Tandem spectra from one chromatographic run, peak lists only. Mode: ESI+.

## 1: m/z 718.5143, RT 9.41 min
m/z (Th) & height \\
467.3160 & 100 \\
438.2952 & 93 \\
409.2719 & 80 \\
389.2562 & 61 \\
447.2960 & 60 \\
496.3383 & 43 \\
554.3866 & 43 \\
525.3585 & 40 \\
351.2325 & 36 \\
380.2483 & 36 \\
467.8141 & 36 \\
158.9673 & 34 \\
226.9535 & 33 \\
438.7981 & 33 \\

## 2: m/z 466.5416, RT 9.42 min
m/z (Th) & height \\
466.5423 & 100 \\
129.9896 & 3 \\
90.9789 & 3 \\
242.2874 & 2 \\
284.8222 & 2 \\
158.9651 & 2 \\
184.8913 & 2 \\

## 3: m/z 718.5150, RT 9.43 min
m/z (Th) & height \\
438.2947 & 100 \\
409.2767 & 70 \\
496.3388 & 68 \\
467.3200 & 59 \\
380.2564 & 48 \\
716.7994 & 42 \\
554.3774 & 39 \\
467.8191 & 38 \\
389.2605 & 35 \\
525.8613 & 35 \\
447.2993 & 34 \\
351.2307 & 32 \\
679.4747 & 32 \\
313.2028 & 31 \\

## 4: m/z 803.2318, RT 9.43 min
m/z (Th) & height \\
803.2336 & 100 \\
226.9554 & 8 \\
525.3536 & 4 \\
438.2965 & 3 \\
800.5452 & 3 \\
737.5080 & 3 \\
496.3392 & 3 \\
467.3106 & 2 \\
758.0281 & 2 \\
757.5319 & 2 \\
380.2438 & 2 \\
679.4724 & 2 \\
801.5344 & 2 \\
800.8406 & 2 \\

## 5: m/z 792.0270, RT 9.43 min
m/z (Th) & height \\
757.5324 & 100 \\
758.0344 & 66 \\
758.5338 & 31 \\
759.0363 & 12 \\
757.0317 & 5 \\
226.9559 & 5 \\
759.5392 & 5 \\
467.3188 & 4 \\
605.5610 & 3 \\
175.1374 & 3 \\
756.5151 & 3 \\
788.5586 & 3 \\
320.8686 & 2 \\
409.2736 & 2 \\

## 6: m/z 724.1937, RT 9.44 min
m/z (Th) & height \\
720.9958 & 100 \\
720.4930 & 61 \\
721.4958 & 53 \\
722.4845 & 43 \\
722.1472 & 22 \\
496.3376 & 17 \\
722.0013 & 15 \\
438.2922 & 14 \\
467.3152 & 13 \\
679.4683 & 13 \\
621.4265 & 13 \\
447.2971 & 11 \\
409.2761 & 11 \\
438.8008 & 11 \\

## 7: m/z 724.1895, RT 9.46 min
m/z (Th) & height \\
720.9950 & 100 \\
720.4938 & 68 \\
721.5021 & 67 \\
722.4814 & 34 \\
722.0051 & 29 \\
438.2907 & 24 \\
722.1456 & 22 \\
447.2974 & 20 \\
496.3407 & 17 \\
467.3125 & 16 \\
525.3619 & 15 \\
380.2500 & 15 \\
226.9580 & 14 \\
505.3435 & 14 \\

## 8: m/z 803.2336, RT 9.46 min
m/z (Th) & height \\
803.2338 & 100 \\
226.9559 & 10 \\
525.3621 & 4 \\
800.5388 & 4 \\
583.4069 & 3 \\
409.2744 & 3 \\
801.5630 & 3 \\
438.2975 & 3 \\
467.3177 & 3 \\
496.3370 & 3 \\
554.3828 & 2 \\
554.8807 & 2 \\
389.2535 & 2 \\
158.9653 & 2 \\

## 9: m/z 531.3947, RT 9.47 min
m/z (Th) & height \\
531.3933 & 100 \\
375.2135 & 26 \\
158.9676 & 17 \\
431.2763 & 13 \\
226.9556 & 10 \\
487.3394 & 8 \\
90.9785 & 7 \\
346.7925 & 5 \\
184.8935 & 5 \\
529.3461 & 4 \\
319.1475 & 4 \\
376.2278 & 3 \\
529.8248 & 3 \\
431.2359 & 3 \\

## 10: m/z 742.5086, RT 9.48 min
m/z (Th) & height \\
742.5068 & 100 \\
725.5117 & 6 \\
725.8428 & 4 \\
226.9554 & 4 \\
200.9545 & 3 \\
719.5051 & 3 \\
739.5839 & 2 \\
563.3759 & 2 \\
447.3015 & 2 \\
739.5047 & 2 \\
505.3323 & 2 \\
433.2441 & 2 \\
265.9687 & 2 \\
175.1394 & 2 \\

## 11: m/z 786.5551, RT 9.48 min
m/z (Th) & height \\
786.5519 & 100 \\
757.5326 & 4 \\
226.9548 & 3 \\
563.3862 & 2 \\
783.5547 & 2 \\
505.3380 & 2 \\
175.1352 & 2 \\
784.5457 & 2 \\
605.5636 & 1 \\
783.8827 & 1 \\
758.0325 & 1 \\
621.4271 & 1 \\
117.0924 & 1 \\
737.5170 & 1 \\

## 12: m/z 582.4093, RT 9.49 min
m/z (Th) & height \\
582.4104 & 100 \\
226.9548 & 9 \\
158.9683 & 9 \\
579.4570 & 7 \\
184.8921 & 6 \\
252.8790 & 5 \\
129.9892 & 5 \\
580.3933 & 3 \\
580.6831 & 3 \\
242.9331 & 3 \\

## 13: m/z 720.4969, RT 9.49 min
m/z (Th) & height \\
720.4909 & 100 \\
438.2957 & 83 \\
409.2740 & 82 \\
496.3390 & 65 \\
467.3154 & 50 \\
380.2540 & 48 \\
438.7972 & 43 \\
525.3600 & 43 \\
226.9542 & 43 \\
447.2976 & 41 \\
717.8255 & 41 \\
389.2585 & 41 \\
467.8225 & 40 \\
554.3812 & 39 \\

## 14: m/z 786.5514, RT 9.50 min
m/z (Th) & height \\
786.5522 & 100 \\
226.9566 & 2 \\
175.1357 & 2 \\
389.2570 & 1 \\
679.4656 & 1 \\
233.1778 & 1 \\
117.0934 & 1 \\
621.4232 & 1 \\
447.2989 & 1 \\
505.3423 & 1 \\
563.3832 & 1 \\
757.5221 & 1 \\
186.1280 & 1 \\
783.5535 & 1 \\

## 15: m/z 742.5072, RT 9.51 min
m/z (Th) & height \\
742.5057 & 100 \\
719.5093 & 5 \\
226.9582 & 4 \\
725.5078 & 3 \\
720.0114 & 2 \\
739.5319 & 2 \\
447.2981 & 2 \\
720.5017 & 2 \\
389.2569 & 2 \\
433.2399 & 2 \\
200.1246 & 2 \\
505.3389 & 2 \\
158.9647 & 2 \\
725.8484 & 2 \\

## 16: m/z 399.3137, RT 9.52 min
m/z (Th) & height \\
399.3149 & 100 \\
396.4613 & 16 \\
397.4656 & 8 \\

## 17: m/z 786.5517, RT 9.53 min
m/z (Th) & height \\
786.5519 & 100 \\
505.3407 & 1 \\
389.2554 & 1 \\
447.2997 & 1 \\
117.0926 & 1 \\
563.3832 & 1 \\
679.4666 & 1 \\
157.1056 & 1 \\
621.4249 & 1 \\
186.1271 & 1 \\
233.1784 & 1 \\
175.1353 & 1 \\
226.9562 & 1 \\
737.5116 & 1 \\

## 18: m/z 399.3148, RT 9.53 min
m/z (Th) & height \\
399.3149 & 100 \\
396.4653 & 13 \\
397.4745 & 6 \\
184.8913 & 5 \\
129.9912 & 5 \\

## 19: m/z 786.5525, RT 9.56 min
m/z (Th) & height \\
786.5526 & 100 \\
447.2985 & 1 \\
505.3421 & 1 \\
563.3844 & 1 \\
389.2569 & 1 \\
679.4698 & 1 \\
117.0938 & 1 \\
621.4267 & 1 \\
175.1361 & 1 \\
737.5134 & 1 \\
186.1273 & 1 \\
157.1067 & 1 \\

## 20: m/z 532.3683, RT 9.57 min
m/z (Th) & height \\
532.3675 & 100 \\
226.9571 & 5 \\
158.9677 & 4 \\
90.9785 & 4 \\
184.8944 & 3 \\
447.2993 & 2 \\
129.9863 & 2 \\
505.3362 & 1 \\
529.3191 & 1 \\

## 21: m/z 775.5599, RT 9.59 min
m/z (Th) & height \\
117.0927 & 100 \\
505.3415 & 83 \\
447.2986 & 83 \\
389.2583 & 81 \\
563.3859 & 67 \\
679.4715 & 66 \\
621.4271 & 65 \\
737.5125 & 53 \\
175.1353 & 50 \\
331.2168 & 39 \\
233.1793 & 33 \\
157.1063 & 33 \\
772.5417 & 30 \\
564.3866 & 27 \\

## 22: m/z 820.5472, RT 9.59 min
m/z (Th) & height \\
786.5519 & 100 \\
787.0546 & 89 \\
787.5562 & 49 \\
788.0540 & 16 \\
788.5571 & 5 \\
802.8998 & 3 \\
803.2333 & 3 \\
226.9531 & 3 \\
803.5677 & 2 \\
785.5439 & 2 \\

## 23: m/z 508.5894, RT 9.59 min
m/z (Th) & height \\
508.5885 & 100 \\
184.8914 & 6 \\
256.3034 & 4 \\
90.9797 & 4 \\
128.9539 & 4 \\
226.9561 & 4 \\
158.9716 & 3 \\
107.9681 & 3 \\
506.5736 & 3 \\
346.7921 & 3 \\
242.2949 & 3 \\

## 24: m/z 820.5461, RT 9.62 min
m/z (Th) & height \\
786.5533 & 100 \\
787.0541 & 88 \\
787.5560 & 46 \\
788.0585 & 17 \\
788.5600 & 5 \\
803.2404 & 5 \\
802.8981 & 3 \\
786.0453 & 3 \\
226.9563 & 3 \\
803.5624 & 2 \\

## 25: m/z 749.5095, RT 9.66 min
m/z (Th) & height \\
725.8442 & 100 \\
725.5104 & 68 \\
749.5182 & 62 \\
726.1816 & 56 \\
726.5152 & 28 \\
745.8600 & 16 \\
226.9583 & 13 \\
746.4976 & 6 \\
747.5045 & 6 \\
726.8383 & 6 \\
747.4315 & 5 \\
745.5061 & 5 \\
747.9318 & 4 \\
746.8301 & 4 \\

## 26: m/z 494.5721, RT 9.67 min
m/z (Th) & height \\
494.5748 & 100 \\
90.9785 & 14 \\
158.9663 & 14 \\
226.9533 & 10 \\
184.8926 & 8 \\
492.4656 & 5 \\
242.2888 & 3 \\
492.5670 & 3 \\
242.8516 & 3 \\

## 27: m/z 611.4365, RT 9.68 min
m/z (Th) & height \\
611.4343 & 100 \\
608.1734 & 23 \\
608.4225 & 21 \\
200.9550 & 16 \\
608.9258 & 5 \\
252.8779 & 5 \\
608.6827 & 5 \\
158.9640 & 5 \\
282.2849 & 5 \\
226.9543 & 4 \\
607.9168 & 4 \\
216.9253 & 4 \\
184.0736 & 4 \\
566.5783 & 3 \\

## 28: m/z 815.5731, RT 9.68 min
m/z (Th) & height \\
815.5735 & 100 \\
786.5480 & 10 \\
787.0535 & 6 \\
226.9564 & 3 \\
787.5572 & 2 \\
186.1296 & 2 \\
117.0938 & 2 \\
447.3016 & 2 \\
812.5325 & 2 \\
621.4295 & 2 \\
737.5114 & 2 \\
505.3400 & 1 \\
208.0029 & 1 \\
563.3915 & 1 \\

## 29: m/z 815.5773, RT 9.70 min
m/z (Th) & height \\
815.5746 & 100 \\
786.5574 & 4 \\
226.9559 & 2 \\
117.0940 & 2 \\
787.0513 & 2 \\
621.4275 & 2 \\
447.2972 & 2 \\
505.3405 & 1 \\
186.1264 & 1 \\
563.3856 & 1 \\
175.1360 & 1 \\
679.4680 & 1 \\
389.2624 & 1 \\
812.5625 & 1 \\

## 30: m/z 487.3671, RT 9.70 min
m/z (Th) & height \\
487.3682 & 100 \\
158.9664 & 14 \\
216.9273 & 6 \\
90.9791 & 5 \\
226.9575 & 4 \\
284.8196 & 4 \\
184.8932 & 3 \\
129.9897 & 3 \\
218.9246 & 3 \\

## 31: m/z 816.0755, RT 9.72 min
m/z (Th) & height \\
816.0755 & 100 \\
447.3009 & 2 \\
621.4288 & 1 \\
505.3398 & 1 \\
226.9556 & 1 \\
389.2588 & 1 \\
563.3873 & 1 \\
814.5525 & 1 \\
679.4684 & 1 \\
175.1371 & 1 \\
186.1271 & 1 \\
117.0928 & 1 \\
786.5483 & 1 \\
737.5132 & 1 \\

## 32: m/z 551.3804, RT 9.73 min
m/z (Th) & height \\
551.3810 & 100 \\
481.2699 & 4 \\
437.2668 & 3 \\
435.2558 & 2 \\
142.9407 & 2 \\
389.2678 & 2 \\
175.1371 & 2 \\
548.3195 & 1 \\

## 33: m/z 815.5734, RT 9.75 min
m/z (Th) & height \\
815.5738 & 100 \\
563.3840 & 1 \\
505.3426 & 1 \\
117.0931 & 1 \\
447.3001 & 1 \\
621.4272 & 1 \\
679.4703 & 1 \\
389.2595 & 1 \\
175.1358 & 1 \\
737.5124 & 1 \\
226.9548 & 1 \\
215.1482 & 1 \\
186.1280 & 1 \\

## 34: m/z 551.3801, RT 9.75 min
m/z (Th) & height \\
551.3796 & 100 \\
481.2658 & 3 \\
505.3406 & 1 \\
142.9413 & 1 \\
158.9642 & 1 \\
447.2932 & 1 \\

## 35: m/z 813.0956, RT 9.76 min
m/z (Th) & height \\
447.3008 & 100 \\
505.3418 & 82 \\
621.4252 & 77 \\
563.3822 & 69 \\
117.0941 & 64 \\
389.2564 & 62 \\
175.1352 & 59 \\
679.4705 & 59 \\
795.5506 & 51 \\
737.5051 & 51 \\
186.1274 & 50 \\
233.1799 & 31 \\
226.9558 & 31 \\
313.2035 & 31 \\

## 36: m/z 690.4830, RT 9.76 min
m/z (Th) & height \\
690.4819 & 100 \\
226.9575 & 20 \\
216.9263 & 11 \\
158.9668 & 9 \\
687.1940 & 7 \\
687.4684 & 6 \\
688.1487 & 5 \\
687.1621 & 5 \\
686.9579 & 5 \\
352.8109 & 5 \\
619.4476 & 5 \\
688.4650 & 4 \\
218.9259 & 4 \\
200.9592 & 4 \\

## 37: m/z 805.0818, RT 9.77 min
m/z (Th) & height \\
803.2341 & 100 \\
803.5702 & 76 \\
802.9006 & 73 \\
563.3867 & 7 \\
447.2979 & 7 \\
389.2589 & 7 \\
226.9550 & 7 \\
621.4303 & 7 \\
117.0929 & 6 \\
505.3439 & 6 \\
679.4706 & 5 \\
175.1358 & 5 \\
737.5144 & 4 \\
186.1282 & 4 \\

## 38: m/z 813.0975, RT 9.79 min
m/z (Th) & height \\
447.3006 & 100 \\
621.4276 & 99 \\
563.3848 & 90 \\
679.4713 & 87 \\
505.3433 & 86 \\
117.0924 & 82 \\
389.2564 & 77 \\
737.5120 & 76 \\
186.1282 & 61 \\
175.1360 & 60 \\
795.5494 & 55 \\
157.1065 & 47 \\
215.1490 & 42 \\
99.0829 & 38 \\

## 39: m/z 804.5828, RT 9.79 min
m/z (Th) & height \\
802.9017 & 100 \\
447.3013 & 14 \\
389.2574 & 13 \\
505.3430 & 12 \\
226.9556 & 12 \\
117.0927 & 11 \\
175.1358 & 10 \\
679.4714 & 10 \\
563.3859 & 10 \\
621.4265 & 8 \\
737.5125 & 8 \\
795.5568 & 7 \\
313.2021 & 5 \\
157.1061 & 5 \\

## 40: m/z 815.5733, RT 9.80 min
m/z (Th) & height \\
815.5735 & 100 \\
563.3864 & 1 \\
447.2987 & 1 \\
389.2566 & 1 \\
505.3419 & 1 \\
621.4281 & 1 \\
679.4706 & 1 \\
117.0934 & 1 \\
737.5096 & 1 \\
175.1360 & 1 \\
157.1067 & 1 \\

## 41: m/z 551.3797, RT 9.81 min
m/z (Th) & height \\
551.3801 & 100 \\
447.2981 & 2 \\
142.9402 & 1 \\
389.2587 & 1 \\
505.3411 & 1 \\
117.0929 & 1 \\
184.8914 & 1 \\
409.2733 & 1 \\

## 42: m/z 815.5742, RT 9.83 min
m/z (Th) & height \\
815.5733 & 100 \\
505.3409 & 1 \\
563.3825 & 1 \\
447.2975 & 1 \\
389.2585 & 1 \\
621.4292 & 1 \\
679.4681 & 1 \\
737.5111 & 1 \\
117.0937 & 1 \\
175.1354 & 1 \\
186.1271 & 1 \\

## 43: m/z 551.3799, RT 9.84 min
m/z (Th) & height \\
551.3794 & 100 \\
447.2966 & 2 \\
142.9400 & 1 \\
438.2912 & 1 \\
481.2644 & 1 \\
505.3400 & 1 \\
184.8932 & 1 \\
389.2565 & 1 \\

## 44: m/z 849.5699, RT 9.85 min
m/z (Th) & height \\
815.5727 & 100 \\
816.0746 & 85 \\
816.5781 & 48 \\
817.0796 & 18 \\
817.5778 & 5 \\
226.9552 & 3 \\
814.5563 & 3 \\
815.0709 & 3 \\
846.0932 & 2 \\

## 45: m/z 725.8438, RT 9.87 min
m/z (Th) & height \\
725.8436 & 100 \\
724.2659 & 7 \\
226.9543 & 7 \\
722.4868 & 5 \\
724.1365 & 5 \\
320.8677 & 4 \\
216.9297 & 4 \\
722.8207 & 3 \\
723.4895 & 3 \\
496.3421 & 3 \\
723.7258 & 3 \\
158.9665 & 3 \\
724.0006 & 2 \\
707.4911 & 2 \\

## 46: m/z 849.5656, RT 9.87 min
m/z (Th) & height \\
815.5729 & 100 \\
816.0757 & 94 \\
816.5757 & 47 \\
817.0795 & 19 \\
846.1031 & 11 \\
845.6016 & 10 \\
817.5808 & 6 \\
226.9555 & 5 \\
802.9131 & 5 \\
846.6016 & 4 \\
803.2339 & 4 \\
803.5641 & 3 \\
815.0628 & 2 \\

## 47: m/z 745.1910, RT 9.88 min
m/z (Th) & height \\
745.1920 & 100 \\
725.8474 & 8 \\
725.5076 & 8 \\
226.9541 & 7 \\
742.5092 & 6 \\
741.8389 & 6 \\
726.1818 & 5 \\
742.1724 & 4 \\
265.9679 & 4 \\
741.4986 & 4 \\
496.3356 & 3 \\
380.2509 & 3 \\
117.0915 & 3 \\
737.5118 & 3 \\

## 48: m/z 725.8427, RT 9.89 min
m/z (Th) & height \\
725.8441 & 100 \\
226.9573 & 8 \\
724.1393 & 6 \\
216.9266 & 5 \\
724.2642 & 5 \\
724.0034 & 5 \\
723.4858 & 5 \\
723.2223 & 4 \\
320.8680 & 4 \\
158.9664 & 3 \\
438.2991 & 3 \\
722.4913 & 3 \\
496.3407 & 3 \\
252.8782 & 3 \\

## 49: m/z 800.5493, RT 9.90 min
m/z (Th) & height \\
800.5507 & 100 \\
226.9564 & 16 \\
447.2959 & 7 \\
679.4783 & 6 \\
797.5536 & 4 \\
798.0515 & 4 \\
505.3448 & 4 \\
737.5033 & 4 \\
117.0938 & 4 \\
745.1857 & 4 \\
621.4345 & 4 \\
389.2578 & 4 \\
467.3173 & 4 \\
525.3529 & 4 \\

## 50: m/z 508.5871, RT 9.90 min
m/z (Th) & height \\
508.5908 & 100 \\
142.9411 & 15 \\
184.8909 & 2 \\
129.9874 & 2 \\

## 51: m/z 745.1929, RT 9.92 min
m/z (Th) & height \\
745.1914 & 100 \\
741.8386 & 6 \\
742.1741 & 6 \\
226.9544 & 5 \\
725.8404 & 5 \\
742.5107 & 5 \\
725.5031 & 4 \\
467.3150 & 3 \\
438.2939 & 3 \\
380.2540 & 3 \\
741.4974 & 3 \\
679.4686 & 2 \\
265.9702 & 2 \\
726.1729 & 2 \\

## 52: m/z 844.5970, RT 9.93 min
m/z (Th) & height \\
844.5941 & 100 \\
842.2685 & 4 \\
841.9275 & 4 \\
841.5912 & 3 \\
842.5964 & 2 \\
815.5706 & 2 \\
505.3399 & 2 \\
816.0693 & 2 \\
447.3053 & 1 \\
563.3861 & 1 \\
117.0928 & 1 \\
621.4260 & 1 \\
226.9552 & 1 \\
157.1242 & 1 \\

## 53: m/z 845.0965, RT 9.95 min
m/z (Th) & height \\
845.0967 & 100 \\
843.5886 & 2 \\
841.9304 & 2 \\
563.3884 & 2 \\
447.2999 & 1 \\
841.5911 & 1 \\
842.2602 & 1 \\
117.0925 & 1 \\
679.4685 & 1 \\
505.3407 & 1 \\
621.4261 & 1 \\
389.2577 & 1 \\
842.5968 & 1 \\
226.9561 & 1 \\

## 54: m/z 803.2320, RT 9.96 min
m/z (Th) & height \\
803.2346 & 100 \\
800.5475 & 20 \\
801.0521 & 12 \\
226.9553 & 11 \\
801.5551 & 9 \\
745.1950 & 4 \\
158.9670 & 3 \\
438.2922 & 3 \\
362.9328 & 3 \\
496.8398 & 3 \\
467.3182 & 2 \\
744.8578 & 2 \\
467.8156 & 2 \\
496.3346 & 2 \\

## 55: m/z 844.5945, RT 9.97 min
m/z (Th) & height \\
844.5947 & 100 \\
447.2995 & 1 \\
563.3823 & 1 \\
621.4280 & 1 \\
505.3428 & 1 \\
679.4689 & 1 \\
737.5115 & 1 \\
841.5934 & 1 \\
389.2553 & 1 \\
117.0935 & 1 \\
842.2629 & 1 \\
841.9336 & 1 \\
175.1364 & 1 \\
795.5562 & 1 \\

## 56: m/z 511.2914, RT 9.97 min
m/z (Th) & height \\
508.5901 & 100 \\
142.9415 & 66 \\
509.5916 & 52 \\
508.5262 & 6 \\
144.9376 & 6 \\
160.9518 & 4 \\
184.8951 & 4 \\
158.9666 & 4 \\
509.5075 & 3 \\
226.9556 & 3 \\
90.9791 & 2 \\

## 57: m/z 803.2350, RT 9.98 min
m/z (Th) & height \\
803.2335 & 100 \\
226.9546 & 12 \\
801.0526 & 10 \\
800.5526 & 7 \\
745.1890 & 5 \\
362.9306 & 4 \\
158.9670 & 3 \\
745.5271 & 3 \\
467.3186 & 3 \\
583.4048 & 3 \\
744.8601 & 3 \\
265.9638 & 2 \\
496.3362 & 2 \\
801.5529 & 2 \\

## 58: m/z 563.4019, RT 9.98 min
m/z (Th) & height \\
226.9555 & 100 \\
158.9670 & 57 \\
447.3011 & 28 \\
389.2575 & 28 \\
90.9781 & 27 \\
561.3981 & 23 \\
438.2971 & 20 \\
380.2527 & 19 \\
409.2681 & 18 \\
117.0945 & 17 \\
467.3156 & 15 \\
505.3461 & 15 \\
371.2465 & 14 \\
409.7754 & 14 \\

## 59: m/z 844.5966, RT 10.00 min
m/z (Th) & height \\
844.5948 & 100 \\
563.3844 & 1 \\
621.4238 & 1 \\
679.4683 & 1 \\
447.2990 & 1 \\
505.3408 & 1 \\
737.5159 & 1 \\
841.9284 & 1 \\
389.2569 & 1 \\
117.0932 & 1 \\
175.1371 & 1 \\
795.5563 & 1 \\
157.1075 & 1 \\
186.1275 & 1 \\

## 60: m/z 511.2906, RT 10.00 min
m/z (Th) & height \\
508.5890 & 100 \\
142.9411 & 79 \\
509.5930 & 40 \\
160.9521 & 4 \\
158.9691 & 3 \\
184.8939 & 2 \\

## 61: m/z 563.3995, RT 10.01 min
m/z (Th) & height \\
226.9546 & 100 \\
158.9665 & 78 \\
447.2991 & 51 \\
389.2563 & 40 \\
409.2720 & 39 \\
505.3413 & 31 \\
467.3177 & 28 \\
561.4026 & 26 \\
438.2918 & 25 \\
380.2511 & 22 \\
90.9784 & 18 \\
371.2477 & 18 \\
117.0945 & 17 \\
331.2133 & 15 \\

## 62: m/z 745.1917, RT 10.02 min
m/z (Th) & height \\
745.1914 & 100 \\
741.8398 & 4 \\
742.1746 & 3 \\
741.5037 & 3 \\
742.5131 & 3 \\
496.3371 & 2 \\
737.5131 & 2 \\
725.5121 & 2 \\
226.9557 & 2 \\
265.9667 & 2 \\
438.2953 & 2 \\
175.1364 & 2 \\
525.3579 & 2 \\
447.2965 & 2 \\

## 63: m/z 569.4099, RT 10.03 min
m/z (Th) & height \\
226.9552 & 100 \\
158.9661 & 63 \\
90.9788 & 22 \\
389.2533 & 19 \\
447.2988 & 17 \\
563.3831 & 16 \\
505.3404 & 16 \\
164.9205 & 11 \\
371.2411 & 11 \\
380.2559 & 10 \\
175.1353 & 9 \\
331.2144 & 7 \\
566.6838 & 7 \\
467.3221 & 7 \\

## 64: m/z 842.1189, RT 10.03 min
m/z (Th) & height \\
447.2993 & 100 \\
621.4286 & 93 \\
505.3439 & 91 \\
679.4711 & 87 \\
563.3862 & 85 \\
389.2570 & 77 \\
737.5129 & 67 \\
226.9539 & 67 \\
795.5569 & 53 \\
186.1282 & 49 \\
117.0933 & 45 \\
175.1373 & 44 \\
157.1236 & 41 \\
680.4765 & 34 \\

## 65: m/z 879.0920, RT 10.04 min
m/z (Th) & height \\
844.5959 & 100 \\
845.0962 & 86 \\
845.5984 & 46 \\
846.0981 & 20 \\
846.5968 & 6 \\
226.9551 & 2 \\

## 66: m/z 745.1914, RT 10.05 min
m/z (Th) & height \\
745.1923 & 100 \\
741.8400 & 3 \\
741.5102 & 2 \\
742.1717 & 2 \\
409.2742 & 2 \\
226.9555 & 2 \\
742.5126 & 2 \\
438.7968 & 2 \\
447.2955 & 2 \\
525.3610 & 2 \\
496.3452 & 2 \\
467.3165 & 1 \\
679.4658 & 1 \\
389.2520 & 1 \\

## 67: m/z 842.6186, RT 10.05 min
m/z (Th) & height \\
621.4277 & 100 \\
505.3418 & 92 \\
226.9557 & 79 \\
679.4711 & 75 \\
447.3001 & 74 \\
563.3832 & 71 \\
389.2574 & 60 \\
175.1367 & 56 \\
737.5126 & 51 \\
117.0931 & 46 \\
186.1275 & 38 \\
215.1504 & 38 \\
157.1060 & 38 \\
795.5504 & 37 \\

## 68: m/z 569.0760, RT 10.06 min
m/z (Th) & height \\
226.9560 & 100 \\
158.9670 & 76 \\
90.9782 & 27 \\
505.3400 & 15 \\
389.2596 & 15 \\
447.2965 & 15 \\
164.9253 & 11 \\
563.3828 & 9 \\
409.2716 & 8 \\
117.0935 & 8 \\
448.3029 & 7 \\
129.9909 & 7 \\
438.3014 & 7 \\
467.3170 & 6 \\

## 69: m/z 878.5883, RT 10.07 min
m/z (Th) & height \\
844.5956 & 100 \\
845.0978 & 99 \\
845.5975 & 56 \\
846.1025 & 25 \\
846.6011 & 7 \\
226.9552 & 4 \\
265.9695 & 3 \\
874.6182 & 2 \\

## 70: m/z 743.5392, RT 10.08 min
m/z (Th) & height \\
226.9552 & 100 \\
467.3179 & 90 \\
496.3363 & 82 \\
265.9662 & 66 \\
409.2729 & 62 \\
737.5181 & 62 \\
438.2963 & 62 \\
525.3600 & 55 \\
741.8359 & 47 \\
679.4714 & 44 \\
447.2986 & 43 \\
741.5103 & 42 \\
158.9655 & 39 \\
380.2527 & 38 \\

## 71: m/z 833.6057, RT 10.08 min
m/z (Th) & height \\
830.0717 & 100 \\
830.5761 & 65 \\
829.5728 & 32 \\
831.0740 & 31 \\
226.9555 & 31 \\
389.2535 & 14 \\
447.3002 & 11 \\
831.5718 & 11 \\
505.3410 & 11 \\
679.4731 & 10 \\
563.3795 & 10 \\
117.0934 & 10 \\
175.1379 & 9 \\
621.4274 & 8 \\

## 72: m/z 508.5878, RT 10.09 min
m/z (Th) & height \\
508.5902 & 100 \\
142.9409 & 71 \\
371.1720 & 3 \\
184.8923 & 2 \\
129.9969 & 2 \\
158.9647 & 2 \\

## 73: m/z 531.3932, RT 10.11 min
m/z (Th) & height \\
531.3931 & 100 \\
158.9675 & 21 \\
90.9779 & 13 \\
226.9539 & 11 \\
529.3873 & 4 \\
529.3296 & 2 \\
129.9876 & 2 \\
497.3275 & 2 \\

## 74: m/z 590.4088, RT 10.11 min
m/z (Th) & height \\
590.4101 & 100 \\
142.9414 & 29 \\
587.5582 & 10 \\
571.0573 & 9 \\
588.5584 & 7 \\
570.7269 & 7 \\
252.8816 & 4 \\
184.8941 & 4 \\
587.6433 & 4 \\
571.4002 & 3 \\
158.9652 & 3 \\
588.4138 & 3 \\
226.9557 & 3 \\
320.8678 & 3 \\

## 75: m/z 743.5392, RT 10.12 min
m/z (Th) & height \\
226.9541 & 100 \\
467.3137 & 85 \\
447.3000 & 65 \\
380.2520 & 64 \\
409.7749 & 61 \\
265.9671 & 59 \\
554.3817 & 59 \\
409.2707 & 50 \\
438.7974 & 46 \\
496.3387 & 46 \\
505.3385 & 45 \\
496.8401 & 45 \\
563.3836 & 45 \\
679.4722 & 45 \\

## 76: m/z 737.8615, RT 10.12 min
m/z (Th) & height \\
226.9555 & 100 \\
736.1620 & 43 \\
438.2943 & 34 \\
496.3394 & 32 \\
467.3188 & 31 \\
380.2572 & 28 \\
583.4053 & 26 \\
447.2993 & 22 \\
525.3611 & 21 \\
735.5321 & 21 \\
496.8419 & 19 \\
734.5408 & 19 \\
158.9667 & 18 \\
467.8136 & 18 \\

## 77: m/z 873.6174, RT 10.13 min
m/z (Th) & height \\
873.6169 & 100 \\
226.9552 & 13 \\
844.5943 & 10 \\
845.0979 & 8 \\
362.9291 & 5 \\
845.6003 & 3 \\
265.9672 & 2 \\
430.9175 & 2 \\
563.3837 & 2 \\
447.2986 & 2 \\
117.0920 & 2 \\
505.3480 & 2 \\
621.4290 & 2 \\
158.9655 & 1 \\

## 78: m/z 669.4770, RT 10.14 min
m/z (Th) & height \\
669.4772 & 100 \\
666.4676 & 51 \\
666.2174 & 47 \\
226.9548 & 30 \\
665.9675 & 29 \\
666.7205 & 23 \\
158.9669 & 16 \\
667.9437 & 13 \\
666.9677 & 13 \\
667.4515 & 11 \\
90.9767 & 8 \\
667.7953 & 7 \\
667.2213 & 6 \\
265.9635 & 5 \\

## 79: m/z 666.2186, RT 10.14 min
m/z (Th) & height \\
663.4755 & 100 \\
666.2163 & 69 \\
226.9556 & 63 \\
664.4789 & 39 \\
158.9671 & 23 \\
622.0433 & 9 \\
265.9672 & 7 \\
90.9791 & 6 \\
663.1214 & 5 \\
129.9919 & 5 \\
583.3878 & 5 \\
645.9390 & 4 \\
311.2981 & 4 \\
438.2957 & 4 \\

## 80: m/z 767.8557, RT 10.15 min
m/z (Th) & height \\
745.1910 & 100 \\
744.8577 & 87 \\
745.5248 & 62 \\
226.9560 & 49 \\
745.8571 & 33 \\
746.1938 & 12 \\
158.9666 & 11 \\
764.5380 & 9 \\
362.9336 & 8 \\
430.9240 & 8 \\
746.8586 & 6 \\
746.5287 & 6 \\
765.5148 & 6 \\
754.3151 & 5 \\

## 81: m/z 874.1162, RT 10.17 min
m/z (Th) & height \\
874.1179 & 100 \\
226.9560 & 4 \\
872.6132 & 2 \\
621.4254 & 2 \\
505.3426 & 1 \\
563.3820 & 1 \\
447.2997 & 1 \\
844.5970 & 1 \\
795.5586 & 1 \\
362.9308 & 1 \\
679.4700 & 1 \\
845.0974 & 1 \\
389.2546 & 1 \\
430.9198 & 1 \\

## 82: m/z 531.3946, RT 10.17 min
m/z (Th) & height \\
531.3951 & 100 \\
158.9671 & 24 \\
226.9548 & 13 \\
90.9785 & 6 \\
529.3729 & 3 \\
529.3196 & 2 \\

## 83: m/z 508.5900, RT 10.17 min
m/z (Th) & height \\
508.5905 & 100 \\
142.9409 & 59 \\
505.3342 & 6 \\
226.9552 & 5 \\
160.9513 & 4 \\
129.9900 & 3 \\
90.9808 & 3 \\
158.9693 & 2 \\

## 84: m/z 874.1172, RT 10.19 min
m/z (Th) & height \\
874.1174 & 100 \\
872.6097 & 2 \\
226.9552 & 2 \\
505.3418 & 1 \\
621.4257 & 1 \\
447.3000 & 1 \\
563.3813 & 1 \\
679.4711 & 1 \\
737.5173 & 1 \\
175.1357 & 1 \\
157.1231 & 1 \\
853.5951 & 1 \\
157.1067 & 1 \\
389.2569 & 1 \\

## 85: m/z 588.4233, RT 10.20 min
m/z (Th) & height \\
447.2996 & 100 \\
505.3422 & 72 \\
389.2567 & 59 \\
563.3870 & 52 \\
380.2523 & 38 \\
142.9419 & 34 \\
496.3358 & 33 \\
438.2931 & 32 \\
226.9549 & 28 \\
409.2779 & 27 \\
331.2177 & 25 \\
564.3911 & 25 \\
313.2030 & 24 \\
175.1347 & 23 \\

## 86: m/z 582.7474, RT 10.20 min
m/z (Th) & height \\
164.9225 & 100 \\
447.3004 & 49 \\
142.9415 & 48 \\
380.2499 & 43 \\
467.3159 & 39 \\
438.2959 & 39 \\
409.2731 & 37 \\
389.2560 & 34 \\
117.0927 & 32 \\
331.2149 & 29 \\
226.9541 & 27 \\
158.9683 & 24 \\
467.8177 & 24 \\
409.7750 & 23 \\

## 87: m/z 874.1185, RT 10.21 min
m/z (Th) & height \\
874.1184 & 100 \\
872.6112 & 2 \\
621.4232 & 1 \\
226.9544 & 1 \\
447.2978 & 1 \\
679.4733 & 1 \\
505.3412 & 1 \\
563.3842 & 1 \\
737.5137 & 1 \\
175.1356 & 1 \\
389.2539 & 1 \\
157.1057 & 1 \\
186.1266 & 1 \\
117.0932 & 1 \\

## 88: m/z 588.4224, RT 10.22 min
m/z (Th) & height \\
447.3002 & 100 \\
389.2567 & 86 \\
563.3868 & 81 \\
505.3423 & 72 \\
117.0936 & 56 \\
467.3142 & 39 \\
438.2918 & 36 \\
380.2525 & 35 \\
351.2325 & 35 \\
331.2158 & 33 \\
390.2646 & 30 \\
409.2730 & 29 \\
313.2021 & 28 \\
186.1279 & 28 \\

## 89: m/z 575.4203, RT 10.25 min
m/z (Th) & height \\
575.4214 & 100 \\
164.9226 & 21 \\
142.9416 & 7 \\
108.0882 & 5 \\
158.9700 & 5 \\
129.9912 & 4 \\
117.0926 & 4 \\
573.3508 & 4 \\
389.2589 & 4 \\
175.1351 & 3 \\
573.1763 & 3 \\
505.3488 & 3 \\
337.1050 & 3 \\
226.9555 & 3 \\

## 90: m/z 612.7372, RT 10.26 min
m/z (Th) & height \\
590.4091 & 100 \\
590.0748 & 89 \\
590.7457 & 51 \\
591.0781 & 19 \\
591.4117 & 12 \\
609.4220 & 5 \\
609.7565 & 5 \\
226.9556 & 4 \\
590.3137 & 3 \\
129.9899 & 2 \\
589.4106 & 2 \\
158.9690 & 2 \\

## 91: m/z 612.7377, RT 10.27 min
m/z (Th) & height \\
590.0759 & 100 \\
590.4113 & 96 \\
590.7443 & 55 \\
591.0799 & 24 \\
609.7538 & 10 \\
609.4170 & 9 \\
591.4126 & 8 \\
610.4266 & 4 \\
610.0931 & 4 \\
226.9575 & 3 \\
591.7493 & 2 \\
589.9006 & 2 \\
589.7468 & 2 \\

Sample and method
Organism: Homo sapiens
Instrument: impact
Method: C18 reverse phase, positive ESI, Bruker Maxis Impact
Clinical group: healthy
Extract: methanol-water (1:1)
Material: feces
Title: SEED Grants - - Fecal
